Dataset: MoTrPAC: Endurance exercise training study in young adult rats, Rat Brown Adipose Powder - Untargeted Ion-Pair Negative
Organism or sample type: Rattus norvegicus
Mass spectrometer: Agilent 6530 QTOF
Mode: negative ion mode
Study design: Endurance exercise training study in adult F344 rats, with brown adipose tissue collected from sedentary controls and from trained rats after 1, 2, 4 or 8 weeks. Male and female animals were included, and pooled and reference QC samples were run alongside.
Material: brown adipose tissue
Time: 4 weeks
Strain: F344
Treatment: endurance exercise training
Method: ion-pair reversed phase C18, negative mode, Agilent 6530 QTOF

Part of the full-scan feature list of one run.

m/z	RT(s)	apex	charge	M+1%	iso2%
873.054	801	2.4e3	-	-	-
877.057	801	2.4e3	-	-	-
358.198	801	2.3e3	-	-	-
399.000	801	2.3e3	-	-	-
758.046	801	2.2e3	-	-	-
613.027	802	6.1e3	-	-	-
581.025	802	5.7e3	-	-	-
629.032	802	5.6e3	-	-	-
565.023	802	5.2e3	1	45	102
609.027	802	4.9e3	-	-	-
533.013	802	4.9e3	1	43	-
605.026	802	4.8e3	1	59	-
639.034	802	4.8e3	-	-	-
511.019	802	4.1e3	-	-	-
521.018	802	3.9e3	-	-	-
630.033	802	3.8e3	-	-	-
451.005	802	3.6e3	-	-	-
459.007	802	3.6e3	-	-	-
608.033	802	3.6e3	-	-	-
539.024	802	3.5e3	-	-	-
598.035	802	3.3e3	-	-	-
508.252	802	3.3e3	-	-	-
481.012	802	3.2e3	-	-	-
594.030	802	3.2e3	-	-	-
829.051	802	3.0e3	-	-	-
859.050	802	2.7e3	1	50	-
627.031	803	5.6e3	-	-	-
659.036	803	5.4e3	-	-	-
649.026	803	5.4e3	-	-	-
759.036	803	4.9e3	-	-	-
699.038	803	4.6e3	-	-	-
749.045	803	4.5e3	-	-	-
787.043	803	4.4e3	-	-	-
805.049	803	4.4e3	-	-	-
614.030	803	4.1e3	-	-	-
656.045	803	3.3e3	-	-	-
598.029	803	3.2e3	-	-	-
638.034	803	3.0e3	-	-	-
596.032	803	2.9e3	-	-	-
622.040	803	2.7e3	-	-	-
562.030	803	2.6e3	-	-	-
461.010	803	2.5e3	-	-	-
417.006	803	2.4e3	-	-	-
618.032	803	2.2e3	-	-	-
651.031	804	6.8e3	1	49	74
677.035	804	6.5e3	-	-	-
523.012	804	6.1e3	-	-	-
643.031	804	6.0e3	1	53	101
721.040	804	5.4e3	-	-	-
725.037	804	5.2e3	-	-	-
795.046	804	4.3e3	-	-	-
612.034	804	3.0e3	-	-	-
869.063	804	3.0e3	-	-	-
437.003	804	3.0e3	-	-	-
847.060	804	2.8e3	-	-	-
738.052	804	2.5e3	-	-	-
556.020	804	2.4e3	-	-	-
586.021	804	2.2e3	-	-	-
764.059	804	2.2e3	-	-	-
790.047	804	2.2e3	-	-	-
601.028	805	7.6e3	-	-	-
669.028	805	6.7e3	-	-	-
587.020	805	6.5e3	1	38	-
741.041	805	5.8e3	1	49	-
739.040	805	5.4e3	-	-	-
755.043	805	5.3e3	-	-	-
745.034	805	5.2e3	-	-	-
771.044	805	4.8e3	-	-	-
641.035	805	4.7e3	-	-	-
767.046	805	4.4e3	-	-	-
495.011	805	4.2e3	-	-	-
793.049	805	4.0e3	-	-	-
807.050	805	3.9e3	-	-	-
821.048	805	3.5e3	-	-	-
823.052	805	3.5e3	-	-	-
640.042	805	3.4e3	-	-	-
716.044	805	3.1e3	-	-	-
754.052	805	3.1e3	-	-	-
612.028	805	2.9e3	-	-	-
668.032	805	2.7e3	-	-	-
780.050	805	2.5e3	-	-	-
619.027	806	7.4e3	1	41	-
569.025	806	7.1e3	-	-	-
679.035	806	5.9e3	1	59	76
623.023	806	5.3e3	-	-	-
719.036	806	5.0e3	-	-	-
687.041	806	4.7e3	1	62	-
815.048	806	3.7e3	-	-	-
650.032	806	3.4e3	-	-	-
831.053	806	3.3e3	-	-	-
600.020	806	3.0e3	-	-	-
453.007	806	2.9e3	-	-	-
871.059	806	2.9e3	-	-	-
881.057	806	2.4e3	-	-	-
734.058	806	2.4e3	-	-	-
404.998	806	2.2e3	-	-	-
599.261	807	7.2e3	-	-	-
697.037	807	5.9e3	-	-	-
709.036	807	5.9e3	1	60	-
597.030	807	5.6e3	-	-	-
703.039	807	5.5e3	1	56	98
593.029	807	5.4e3	-	-	-
657.037	807	5.4e3	-	-	-
731.036	807	5.1e3	-	-	-
617.022	807	5.0e3	-	-	-
458.240	807	4.3e3	-	-	-
817.050	807	4.1e3	-	-	-
857.051	807	2.9e3	1	58	-
529.064	807	2.5e3	-	-	-
885.066	807	2.2e3	-	-	-
631.027	808	6.0e3	1	51	-
892.212	808	5.4e3	1	39	-
555.354	808	4.7e3	-	-	-
667.032	808	4.6e3	-	-	-
684.239	808	3.5e3	-	-	-
528.069	808	3.3e3	-	-	-
854.194	808	3.2e3	-	-	-
670.037	808	3.2e3	-	-	-
602.034	808	2.8e3	-	-	-
861.056	808	2.7e3	1	62	90
416.998	808	2.4e3	-	-	-
401.003	808	2.3e3	-	-	-
796.057	808	2.3e3	-	-	-
443.005	808	2.2e3	-	-	-
889.057	808	2.2e3	-	-	-
316.921	809	1.0e4	-	-	-
701.033	809	6.2e3	-	-	-
661.033	809	5.8e3	-	-	-
763.040	809	4.8e3	-	-	-
777.041	809	4.5e3	-	-	-
646.033	809	4.0e3	-	-	-
660.039	809	3.5e3	-	-	-
833.056	809	3.4e3	-	-	-
525.013	809	3.3e3	-	-	-
839.049	809	3.0e3	-	-	-
845.058	809	2.8e3	1	68	-
700.044	809	2.6e3	-	-	-
436.997	809	2.6e3	-	-	-
865.062	809	2.5e3	-	-	-
826.039	809	2.3e3	-	-	-
901.058	809	2.2e3	-	-	-
410.999	809	2.2e3	-	-	-
691.036	810	6.1e3	-	-	-
711.037	810	5.6e3	-	-	-
713.032	810	5.5e3	1	50	-
759.043	810	5.2e3	-	-	-
607.031	810	5.1e3	-	-	-
589.022	810	4.8e3	1	45	-
573.012	810	4.4e3	-	-	-
801.047	810	4.3e3	1	49	-
785.048	810	4.2e3	-	-	-
819.050	810	4.0e3	-	-	-
575.020	810	4.0e3	-	-	-
648.034	810	3.5e3	-	-	-
509.007	810	3.4e3	1	44	-
843.053	810	3.3e3	-	-	-
674.044	810	3.2e3	-	-	-
626.034	810	3.2e3	-	-	-
855.054	810	3.2e3	-	-	-
489.001	810	3.0e3	-	-	-
666.037	810	2.9e3	-	-	-
849.056	810	2.9e3	-	-	-
570.022	810	2.6e3	-	-	-
466.241	810	2.5e3	-	-	-
604.024	810	2.4e3	-	-	-
782.049	810	2.4e3	-	-	-
883.056	810	2.2e3	-	-	-
693.035	811	6.2e3	-	-	-
747.041	811	5.3e3	-	-	-
773.045	811	5.2e3	-	-	-
753.043	811	5.1e3	-	-	-
735.042	811	5.1e3	1	58	106
585.017	811	4.7e3	-	-	-
783.053	811	4.4e3	-	-	-
635.022	811	4.4e3	1	55	-
541.009	811	4.3e3	-	-	-
799.050	811	3.9e3	-	-	-
628.037	811	3.8e3	-	-	-
557.018	811	3.7e3	-	-	-
827.047	811	3.5e3	1	63	-
841.054	811	3.3e3	-	-	-
642.039	811	3.2e3	-	-	-
686.044	811	3.2e3	-	-	-
698.046	811	3.1e3	-	-	-
851.055	811	3.0e3	-	-	-
770.055	811	2.9e3	-	-	-
732.046	811	2.8e3	-	-	-
794.053	811	2.4e3	-	-	-
727.034	812	5.8e3	-	-	-
707.036	812	5.7e3	-	-	-
637.022	812	5.6e3	-	-	-
789.046	812	5.5e3	-	-	-
761.044	812	5.3e3	-	-	-
687.027	812	5.0e3	-	-	-
775.043	812	4.7e3	-	-	-
791.043	812	4.4e3	-	-	-
835.055	812	3.6e3	-	-	-
758.048	812	3.3e3	-	-	-
768.051	812	3.1e3	-	-	-
770.048	812	3.0e3	-	-	-
